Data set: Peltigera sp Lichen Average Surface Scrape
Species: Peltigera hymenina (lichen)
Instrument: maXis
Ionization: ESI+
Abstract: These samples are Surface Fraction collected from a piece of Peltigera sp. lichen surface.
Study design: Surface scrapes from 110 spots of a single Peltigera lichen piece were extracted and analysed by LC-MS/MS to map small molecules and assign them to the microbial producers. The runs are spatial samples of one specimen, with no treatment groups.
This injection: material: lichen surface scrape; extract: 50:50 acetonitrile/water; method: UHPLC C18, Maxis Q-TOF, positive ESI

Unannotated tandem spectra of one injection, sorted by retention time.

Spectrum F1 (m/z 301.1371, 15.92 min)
[301.1405,100% / 299.2023,1% / 299.1714,1% / 299.0585,2% / 283.1773,1% / 282.2878,1% / 281.1152,1% / 281.0532,2% / 269.2072,1% / 269.0015,1% / 261.3077,1% / 261.0696,1% / 249.9353,1% / 245.0761,1% / 215.9769,1% / 163.0529,1% / 135.0615,1% / 111.1179,1%]

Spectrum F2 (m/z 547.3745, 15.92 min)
[547.3812,100% / 545.3425,8% / 544.1255,5% / 525.1428,7% / 510.3746,6% / 489.3104,6% / 480.8545,5% / 447.4858,7% / 444.2582,5% / 442.1003,5% / 430.0186,5% / 415.3819,6% / 365.0551,5% / 349.9465,5% / 317.1223,5% / 263.1351,5% / 147.0506,6% / 90.9719,5%]

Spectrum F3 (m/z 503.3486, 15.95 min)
[503.3551,100% / 501.7653,7% / 501.4443,6% / 501.3476,6% / 500.3769,7% / 484.2655,6% / 368.1233,6% / 367.1425,6% / 320.8766,7% / 315.9966,7% / 315.1657,8% / 279.1469,7% / 262.8708,6% / 236.1472,9% / 225.1370,7% / 215.0306,6% / 163.0074,6% / 149.1265,8%]

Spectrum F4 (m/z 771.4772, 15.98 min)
[771.4855,100% / 752.6157,8% / 542.1827,10% / 493.2529,9% / 475.8275,9% / 463.2173,9% / 460.9455,9% / 455.0759,10% / 453.0995,8% / 373.0967,8% / 372.1708,8% / 364.1132,9% / 363.1529,8% / 301.1379,9% / 280.0288,12% / 229.1053,8% / 159.9875,8% / 123.0806,9%]

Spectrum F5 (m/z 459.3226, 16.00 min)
[457.3633,73% / 436.9604,89% / 434.5216,76% / 422.1478,76% / 407.3295,80% / 403.0706,69% / 393.2020,73% / 390.2475,87% / 375.6926,71% / 301.1420,69% / 299.9485,85% / 297.1046,76% / 255.1006,93% / 217.1607,69% / 213.1785,100% / 199.0785,84% / 182.0802,96% / 179.9487,67%]

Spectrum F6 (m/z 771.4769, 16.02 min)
[771.4850,100% / 738.2691,5% / 722.3859,4% / 715.9861,4% / 701.6685,4% / 679.3421,5% / 588.1404,4% / 569.3286,4% / 520.6101,4% / 519.2894,6% / 479.2369,4% / 471.9104,4% / 397.3524,4% / 296.1204,4% / 226.9412,4% / 185.0814,4% / 184.0764,6% / 133.0865,4%]

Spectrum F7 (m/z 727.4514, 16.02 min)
[687.4119,70% / 685.4488,92% / 665.9623,77% / 641.3560,70% / 637.7460,77% / 463.2555,67% / 450.0370,65% / 449.0748,63% / 428.7361,77% / 399.2232,67% / 352.9840,63% / 341.2701,63% / 337.1389,63% / 306.1222,83% / 301.1396,100% / 265.9484,65% / 252.8862,65% / 106.9532,95%]

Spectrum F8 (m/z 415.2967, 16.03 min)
[415.3022,100% / 413.2795,7% / 400.2897,7% / 372.2281,7% / 365.0249,7% / 350.8893,6% / 345.0123,7% / 329.1903,6% / 315.1478,6% / 303.0827,7% / 260.0706,7% / 245.3065,6% / 237.0416,7% / 212.1507,7% / 208.9882,6% / 185.1248,6% / 173.8653,7% / 172.0200,6%]

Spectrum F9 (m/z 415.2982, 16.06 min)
[415.3024,100% / 410.1458,3% / 390.8411,3% / 382.7891,2% / 334.9645,2% / 316.7718,2% / 291.0936,2% / 286.1333,2% / 263.2430,3% / 263.1418,2% / 256.9953,2% / 240.1838,2% / 220.9398,2% / 205.1932,2% / 147.1135,2% / 139.0553,2% / 125.8427,2% / 111.1180,2%]

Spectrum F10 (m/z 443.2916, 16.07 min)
[441.7799,44% / 441.2982,100% / 441.2601,76% / 440.3866,37% / 398.8139,46% / 322.9119,40% / 308.8935,39% / 308.2292,41% / 271.1606,47% / 259.1311,39% / 256.0613,38% / 251.1800,41% / 242.9152,40% / 189.0833,36% / 173.0763,49% / 170.9905,36% / 158.1173,38% / 158.0723,46%]

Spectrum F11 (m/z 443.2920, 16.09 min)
[443.2957,100% / 441.7552,9% / 441.3648,3% / 441.2878,5% / 441.2719,6% / 424.3666,3% / 422.8100,4% / 409.7064,3% / 396.3849,3% / 390.4279,3% / 375.2254,4% / 352.7014,3% / 337.1609,3% / 325.2551,3% / 278.1731,3% / 255.9720,3% / 244.9076,3% / 171.1206,3%]

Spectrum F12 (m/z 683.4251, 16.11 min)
[683.4326,100% / 679.4407,2% / 655.5001,2% / 611.4292,2% / 597.3326,3% / 581.5750,2% / 569.6896,2% / 521.3688,2% / 500.3882,2% / 420.2397,2% / 362.2884,2% / 330.3903,2% / 296.1718,2% / 291.2191,2% / 259.1118,2% / 243.1075,2% / 143.0358,2% / 141.0574,2%]
